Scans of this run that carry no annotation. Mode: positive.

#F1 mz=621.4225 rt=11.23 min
(57.0708) 0.012 / (74.0971) 1.000 / (147.1857) 0.090 / (183.1624) 0.491 / (185.1595) 0.120 / (218.2651) 0.019

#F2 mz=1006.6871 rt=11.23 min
(74.0970) 1.000 / (75.1005) 0.024 / (183.1628) 0.024 / (185.1589) 0.021 / (386.2721) 0.116 / (409.9332) 0.016 / (459.3616) 0.229

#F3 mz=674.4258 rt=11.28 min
(73.9743) 0.046 / (74.0970) 1.000 / (147.1859) 0.127 / (183.1625) 0.668 / (185.1593) 0.157 / (197.7648) 0.046 / (202.2575) 0.051 / (216.0165) 0.052 / (303.3195) 0.087 / (604.8395) 0.053

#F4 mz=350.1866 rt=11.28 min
(74.0970) 1.000 / (96.0790) 0.213 / (100.0626) 0.043 / (132.0552) 0.619 / (303.3321) 0.048

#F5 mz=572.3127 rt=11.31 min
(60.9036) 0.047 / (74.0971) 1.000 / (75.1003) 0.067 / (94.0476) 0.054 / (95.0096) 0.066 / (96.0790) 0.105 / (132.0554) 0.723 / (134.0521) 0.419 / (146.0127) 0.069 / (183.1624) 0.103 / (243.1179) 0.075

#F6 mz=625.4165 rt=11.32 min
(74.0971) 1.000 / (75.1006) 0.036 / (134.1403) 0.025 / (147.1859) 0.085 / (171.0138) 0.034 / (183.1622) 0.274 / (185.1596) 0.329 / (225.1152) 0.033 / (317.7866) 0.026

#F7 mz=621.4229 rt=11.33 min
(74.0971) 1.000 / (147.1857) 0.104 / (183.1625) 0.533 / (185.1595) 0.129 / (218.2657) 0.021

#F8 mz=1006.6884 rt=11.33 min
(74.0971) 1.000 / (183.1634) 0.019 / (188.1583) 0.020 / (216.9104) 0.123 / (303.3087) 0.024 / (303.3416) 0.028 / (386.2711) 0.119 / (459.3608) 0.216 / (912.9778) 0.024

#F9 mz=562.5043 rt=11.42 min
(57.0704) 0.106 / (74.0970) 1.000 / (257.9615) 0.037 / (303.3323) 0.071

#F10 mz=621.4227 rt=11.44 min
(74.0971) 1.000 / (82.1079) 0.030 / (105.9701) 0.037 / (147.1856) 0.087 / (183.1625) 0.555 / (185.1595) 0.164 / (189.2380) 0.033 / (225.1154) 0.034 / (360.9341) 0.031 / (460.9955) 0.033 / (486.8503) 0.032 / (575.4285) 0.033 / (621.4152) 0.058

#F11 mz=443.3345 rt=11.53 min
(74.0970) 0.062 / (80.9483) 0.049 / (94.0235) 0.032 / (127.0117) 0.031 / (171.0139) 0.048 / (185.0301) 0.089 / (218.0822) 0.147 / (256.2933) 0.029 / (264.2475) 0.031 / (303.3332) 0.039 / (385.1798) 0.102 / (443.3361) 1.000

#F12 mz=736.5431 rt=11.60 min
(55.0602) 0.021 / (57.0014) 0.024 / (57.0706) 0.100 / (74.0970) 1.000 / (186.1767) 0.024 / (216.7477) 0.025 / (243.1521) 0.024 / (303.3102) 0.025 / (357.1473) 0.055 / (383.1411) 0.049 / (439.2027) 0.055 / (495.2642) 0.112 / (547.3360) 0.023 / (551.3247) 0.055 / (607.3895) 0.031

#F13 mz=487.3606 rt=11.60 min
(74.0973) 0.258 / (217.1728) 0.295 / (303.3362) 0.078 / (371.1632) 0.065 / (447.9135) 0.054 / (487.3621) 1.000

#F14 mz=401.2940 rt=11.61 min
(66.9459) 0.032 / (74.0970) 1.000 / (80.9485) 0.106 / (90.9770) 0.037 / (129.9883) 0.033 / (183.1623) 0.104 / (303.3161) 0.069 / (343.1314) 0.035 / (401.2881) 0.063

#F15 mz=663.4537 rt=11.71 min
(55.0282) 0.045 / (57.0706) 0.209 / (74.0968) 0.017 / (131.1502) 0.011 / (147.1168) 0.028 / (170.8527) 0.011 / (251.0465) 0.034 / (303.3225) 0.024 / (327.0779) 0.374 / (351.6574) 0.011 / (383.0847) 0.022 / (383.1404) 0.456 / (439.2033) 0.690 / (495.2657) 1.000 / (495.3496) 0.025 / (551.2538) 0.010 / (551.3277) 0.367 / (607.3902) 0.074

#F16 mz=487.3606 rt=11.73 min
(64.9781) 0.048 / (74.0972) 0.112 / (77.9407) 0.043 / (213.2167) 0.047 / (303.3340) 0.060 / (371.1653) 0.043 / (487.3614) 1.000

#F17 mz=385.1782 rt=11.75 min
(52.0786) 0.051 / (65.9249) 0.068 / (67.0951) 0.071 / (86.9526) 0.081 / (106.8933) 0.053 / (218.0132) 0.212 / (218.0389) 0.114 / (303.3161) 0.097 / (303.3510) 0.061 / (318.0910) 0.066 / (325.6867) 0.065 / (385.1792) 1.000

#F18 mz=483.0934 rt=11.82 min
(80.9484) 0.210 / (136.9735) 0.046 / (216.8483) 0.313 / (303.3213) 0.110 / (357.1473) 1.000 / (398.1685) 0.062

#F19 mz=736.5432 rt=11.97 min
(57.0707) 0.150 / (64.0797) 0.035 / (74.0970) 1.000 / (159.9845) 0.036 / (199.0411) 0.038 / (303.3289) 0.100 / (357.1490) 0.158 / (384.8928) 0.043 / (439.2033) 0.075 / (495.2650) 0.130 / (508.6756) 0.042 / (551.3279) 0.083

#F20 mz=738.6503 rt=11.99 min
(64.9778) 0.030 / (74.0970) 0.109 / (82.0699) 0.033 / (123.1422) 0.036 / (195.9250) 0.034 / (227.8828) 0.036 / (255.1292) 0.033 / (303.3181) 0.087 / (323.7750) 0.034 / (357.1512) 0.039 / (457.3763) 0.657 / (738.6487) 1.000

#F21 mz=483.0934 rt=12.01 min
(53.0046) 0.023 / (80.9485) 0.146 / (128.0512) 0.028 / (198.2354) 0.025 / (216.8621) 0.188 / (218.7533) 0.029 / (298.2140) 0.027 / (299.9131) 0.027 / (303.3122) 0.043 / (303.3469) 0.041 / (357.1469) 1.000 / (398.1737) 0.036

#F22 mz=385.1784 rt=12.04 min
(107.8752) 0.060 / (137.1026) 0.056 / (281.7862) 0.056 / (317.3439) 0.058 / (346.9901) 0.059 / (385.1796) 1.000

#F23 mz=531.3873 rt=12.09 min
(59.0413) 0.046 / (80.9482) 0.115 / (87.9022) 0.042 / (303.3169) 0.047 / (357.1473) 0.346 / (531.3879) 1.000

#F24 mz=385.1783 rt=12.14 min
(74.0971) 0.246 / (223.0157) 0.070 / (303.3348) 0.101 / (319.7528) 0.073 / (340.6836) 0.061 / (385.1797) 1.000

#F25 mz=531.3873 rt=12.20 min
(52.9976) 0.038 / (65.8885) 0.036 / (80.9484) 0.086 / (174.9826) 0.042 / (193.9727) 0.040 / (216.8935) 0.306 / (303.3408) 0.060 / (357.1472) 0.298 / (358.9685) 0.041 / (394.7390) 0.039 / (531.3875) 1.000

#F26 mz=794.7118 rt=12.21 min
(60.9271) 0.033 / (74.0970) 0.034 / (235.1328) 0.033 / (277.6974) 0.028 / (303.3277) 0.036 / (329.9556) 0.030 / (335.1658) 0.060 / (336.1689) 0.071 / (357.1467) 0.052 / (513.4385) 0.545 / (601.8336) 0.033 / (794.7110) 1.000

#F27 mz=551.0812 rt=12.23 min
(59.0252) 0.038 / (67.9950) 0.038 / (74.0969) 0.049 / (80.9485) 0.120 / (129.9881) 0.047 / (217.0718) 0.312 / (303.3105) 0.044 / (303.3440) 0.049 / (357.1474) 1.000 / (405.8007) 0.047 / (415.1080) 0.083

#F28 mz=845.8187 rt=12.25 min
(74.0971) 0.490 / (75.1003) 0.037 / (81.0701) 0.027 / (95.0856) 0.020 / (154.1225) 0.044 / (171.1488) 0.030 / (210.1853) 1.000 / (210.2084) 0.028 / (227.2121) 0.257 / (281.2490) 0.017 / (303.3428) 0.021 / (335.1642) 0.020 / (474.4289) 0.047 / (491.4572) 0.079

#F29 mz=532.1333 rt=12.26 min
(52.0390) 0.039 / (74.0969) 0.119 / (129.9870) 0.052 / (151.8879) 0.050 / (357.1470) 1.000 / (358.1481) 0.084

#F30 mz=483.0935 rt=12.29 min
(80.9484) 0.179 / (82.9455) 0.037 / (90.9770) 0.046 / (129.9885) 0.032 / (133.0860) 0.026 / (162.9620) 0.026 / (303.3154) 0.037 / (303.3511) 0.033 / (357.1471) 1.000 / (357.1971) 0.042 / (383.6544) 0.031 / (398.1747) 0.040 / (437.3026) 0.026

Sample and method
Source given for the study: environmental samples
Acquired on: Q Exactive HF
Preparation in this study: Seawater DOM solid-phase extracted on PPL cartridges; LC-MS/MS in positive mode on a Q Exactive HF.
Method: LC-MS/MS positive mode, Q Exactive HF
Extract: PPL solid-phase extraction
Material: seawater dissolved organic matter
Setting: ocean cast 12
Study: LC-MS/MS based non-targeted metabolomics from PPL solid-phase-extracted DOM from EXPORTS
